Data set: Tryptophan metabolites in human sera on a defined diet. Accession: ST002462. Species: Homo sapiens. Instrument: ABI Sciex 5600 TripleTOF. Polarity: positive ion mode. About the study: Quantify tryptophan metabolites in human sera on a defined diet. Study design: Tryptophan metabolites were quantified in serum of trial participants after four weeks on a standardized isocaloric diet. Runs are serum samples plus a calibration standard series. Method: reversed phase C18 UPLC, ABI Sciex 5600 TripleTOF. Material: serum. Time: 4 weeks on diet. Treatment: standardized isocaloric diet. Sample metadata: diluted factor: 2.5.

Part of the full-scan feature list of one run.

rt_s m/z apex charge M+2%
998 355.327 9.2e2 - -
998 491.432 8.2e2 1 -
998 482.466 7.3e2 - -
998 261.251 7.0e2 - -
998 467.430 5.1e2 1 -
998 421.408 4.7e2 - -
998 430.368 4.2e2 - -
998 311.291 3.6e2 1 -
998 438.431 3.3e2 - -
998 322.356 3.0e2 - -
998 327.243 2.8e2 - -
998 243.238 2.3e2 - -
998 341.135 2.2e2 - -
998 370.362 2.0e2 - -
998 345.325 2.0e2 - -
998 137.145 1.9e2 - -
998 395.379 1.8e2 - -
998 239.174 1.7e2 - -
998 123.128 1.6e2 - -
998 400.817 1.4e2 - -
998 297.203 1.4e2 - -
998 386.360 1.3e2 - -
1001 481.409 6.2e2 - -
1001 433.346 3.6e2 - -
1001 371.274 2.7e2 - -
1001 417.359 1.7e2 - -
1001 322.317 9.5e1 - -
1003 416.361 8.4e2 - -
1003 427.301 7.7e2 1 -
1003 475.530 7.2e2 - -
1003 236.264 6.9e2 - -
1003 227.225 6.8e2 - -
1003 264.299 6.2e2 - -
1003 472.509 5.6e2 - -
1003 481.376 5.5e2 - -
1003 366.281 5.0e2 2 -
1003 262.282 3.5e2 - -
1003 361.341 3.4e2 - -
1003 429.370 2.7e2 - -
1003 367.279 2.2e2 2 -
1003 365.275 2.2e2 - -
1003 270.310 2.0e2 - -
1003 303.340 2.0e2 - -
1003 369.238 1.9e2 - -
1003 384.318 1.8e2 - -
1003 308.284 1.8e2 - -
1003 294.267 1.7e2 - -
1003 188.668 1.5e2 - -
1003 356.287 1.5e2 - -
1003 220.204 1.3e2 - -
1003 319.338 1.3e2 - -
1003 462.386 1.3e2 - -
1003 406.281 1.2e2 - -
1003 240.263 1.1e2 - -
1003 369.354 1.1e2 - -
1003 369.819 9.4e1 - -
1003 375.293 6.3e1 - -
1005 488.424 5.2e2 - -
1005 383.378 4.6e2 - -
1005 483.465 1.7e2 - -
1005 301.276 1.5e2 - -
1005 378.319 1.0e2 - -
1005 241.207 8.9e1 - -
1005 53.847 7.2e1 - -
1007 400.363 4.0e2 - -
1007 389.389 3.0e2 - -
1007 386.796 2.0e2 - -
1007 395.320 1.3e2 - -
1007 402.326 1.2e2 - -
1010 425.415 9.2e2 - -
1010 371.361 9.0e2 1 -
1010 407.402 7.8e2 - -
1010 473.405 2.6e2 - -
1010 361.371 1.8e2 - -
1012 384.321 3.3e2 - -
1012 398.305 1.8e2 - -
1012 412.317 1.2e2 - -
1014 375.336 7.5e2 - -
1014 380.325 4.2e2 1 -
1014 299.294 3.0e2 - -
1014 357.190 2.2e2 - -
1014 459.363 1.8e2 - -
1014 405.384 1.4e2 - -
1014 225.209 1.4e2 - -
1014 234.117 1.2e2 - -
1014 266.200 7.9e1 - -
1017 365.344 4.2e2 2 -
1017 383.340 3.1e2 - -
1017 207.197 2.6e2 - -
1017 359.338 2.5e2 - -
1017 493.447 2.4e2 - -
1017 282.283 2.3e2 - -
1017 495.392 2.1e2 - -
1017 445.388 1.5e2 - -
1017 189.182 1.5e2 - -
1017 255.262 1.3e2 - -
1017 389.353 1.3e2 - -
1017 385.226 1.0e2 - -
1017 364.338 9.4e1 - -
1017 404.373 7.9e1 - -
1019 377.386 2.9e2 - -
1019 475.439 2.8e2 - -
1019 379.328 1.2e2 - -
1019 161.149 1.1e2 - -
1019 311.183 1.1e2 - -
1019 475.296 1.1e2 - -
1019 326.417 1.1e2 - -
1019 327.119 1.0e2 - -
1019 311.332 7.7e1 - -
1021 393.309 2.0e2 - -
1021 349.229 1.8e2 - -
1021 423.398 1.7e2 - -
1021 410.307 1.3e2 - -
1021 408.363 1.2e2 - -
1021 457.417 1.1e2 - -
1021 295.264 1.1e2 - -
1021 400.811 1.0e2 - -
1021 70.996 5.3e1 - -
1024 473.412 3.8e2 - -
1024 431.407 2.6e2 - -
1024 332.155 2.6e2 - -
1024 447.438 2.1e2 - -
1024 441.413 1.3e2 - -
1024 468.431 1.3e2 - -
1024 474.423 1.2e2 - -
1024 365.181 1.2e2 - -
1024 211.192 9.8e1 - -
1024 342.197 8.1e1 - -
1024 229.172 7.2e1 - -
1024 219.234 6.1e1 - -
1026 451.435 3.0e2 - -
1026 412.008 3.0e2 - -
1026 277.248 2.7e2 - -
1026 429.378 2.7e2 - -
1026 401.389 2.0e2 - -
1026 311.295 1.9e2 - -
1026 485.385 1.1e2 - -
1026 383.374 1.1e2 - -
1026 253.244 1.1e2 - -
1026 319.232 1.1e2 - -
1026 353.843 1.1e2 - -
1026 355.111 1.1e2 - -
1026 171.157 8.8e1 - -
1026 297.201 7.6e1 - -
1026 385.322 6.3e1 - -
1028 167.051 7.8e2 1 -
1028 435.402 2.7e2 - -
1028 481.315 2.6e2 - -
1028 409.342 1.4e2 - -
1028 464.438 1.3e2 - -
1028 339.307 1.2e2 - -
1028 368.382 1.2e2 - -
1028 431.440 1.1e2 - -
1028 334.152 1.0e2 - -
1028 349.349 7.1e1 - -
1030 309.315 5.1e2 - -
1030 291.302 4.5e2 - -
1030 412.013 2.9e2 - -
1030 433.420 2.4e2 - -
1030 420.303 9.8e1 - -
1030 449.345 9.1e1 - -
1030 387.338 8.4e1 - -
1030 372.148 8.1e1 - -
1033 410.813 5.8e2 2 -
1033 317.144 3.8e2 - -
1033 255.225 2.3e2 - -
1033 300.180 2.2e2 - -
1033 241.280 1.9e2 - -
1033 384.821 1.9e2 - -
1033 473.400 1.8e2 - -
1033 358.175 1.7e2 - -
1033 468.442 1.7e2 - -
1033 347.338 1.6e2 - -
1033 452.435 1.3e2 - -
1033 371.208 1.3e2 - -
1033 381.397 1.2e2 - -
1033 358.352 1.1e2 - -
1033 372.314 1.1e2 - -
1033 237.137 9.7e1 - -
1033 365.241 9.0e1 - -
1033 204.108 8.4e1 - -
1033 325.203 6.6e1 - -
1035 375.335 8.4e2 - -
1035 416.329 5.5e2 - -
1035 299.174 3.3e2 - -
1035 363.345 2.9e2 2 -
1035 313.310 1.6e2 - -
1035 333.317 1.6e2 - -
1035 279.125 1.5e2 - -
1035 402.824 1.4e2 - -
1035 397.803 1.1e2 - -
1035 193.144 7.4e1 - -
1037 236.193 2.3e2 - -
1037 450.357 2.3e2 - -
1037 293.171 1.9e2 - -
1037 399.312 1.7e2 - -
1037 403.324 1.6e2 - -
1037 417.421 1.5e2 - -
1037 476.441 1.5e2 - -
1037 171.117 1.3e2 - -
